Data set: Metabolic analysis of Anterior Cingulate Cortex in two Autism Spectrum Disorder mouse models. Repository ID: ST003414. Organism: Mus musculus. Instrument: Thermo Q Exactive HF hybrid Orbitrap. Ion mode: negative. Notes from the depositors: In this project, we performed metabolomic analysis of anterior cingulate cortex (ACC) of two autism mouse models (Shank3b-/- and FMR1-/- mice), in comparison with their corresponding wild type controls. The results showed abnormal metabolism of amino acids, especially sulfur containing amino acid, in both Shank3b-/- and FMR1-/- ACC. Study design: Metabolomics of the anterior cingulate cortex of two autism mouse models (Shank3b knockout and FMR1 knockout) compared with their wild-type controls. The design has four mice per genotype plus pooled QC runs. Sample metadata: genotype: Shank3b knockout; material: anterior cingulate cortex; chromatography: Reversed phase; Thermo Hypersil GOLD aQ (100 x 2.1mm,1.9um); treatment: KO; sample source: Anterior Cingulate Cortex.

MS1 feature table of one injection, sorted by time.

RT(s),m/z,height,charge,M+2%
888,800.5835,1.1e6,1,-
888,530.3023,8.8e5,-,-
888,777.5864,3.6e5,-,-
888,138.5906,3.5e5,-,-
888,307.0428,3.4e5,-,-
888,824.5850,3.2e5,-,-
888,621.4423,2.9e5,-,-
888,216.0386,2.7e5,-,-
888,101.9246,2.5e5,-,-
888,115.0769,1.9e5,-,-
889,1012.7972,8.0e5,1,-
889,433.1925,8.0e5,-,-
889,641.4654,5.6e5,-,-
889,583.4728,5.4e5,-,-
889,411.2744,4.7e5,-,-
889,359.2651,4.3e5,-,-
889,388.2552,4.2e5,-,-
889,832.5703,4.2e5,1,-
889,230.9396,4.0e5,-,-
889,445.2415,3.6e5,-,-
889,375.2372,3.0e5,-,-
889,374.2775,3.0e5,-,-
889,1028.7910,2.9e5,-,-
889,418.2475,2.8e5,-,-
889,153.0160,2.3e5,-,-
889,197.0230,1.6e5,-,-
890,649.4739,1.1e6,1,-
890,355.1593,1.1e6,1,-
890,881.6242,1.1e6,1,-
890,627.4151,9.3e5,-,-
890,824.6347,9.3e5,1,-
890,542.4670,9.3e5,-,-
890,375.2741,6.5e5,-,-
890,823.6352,6.1e5,-,-
890,252.4196,5.6e5,-,-
890,727.4516,4.2e5,-,-
890,389.2521,4.1e5,-,-
890,358.2977,4.0e5,-,-
890,351.2211,3.6e5,-,-
890,105.0176,3.6e5,-,-
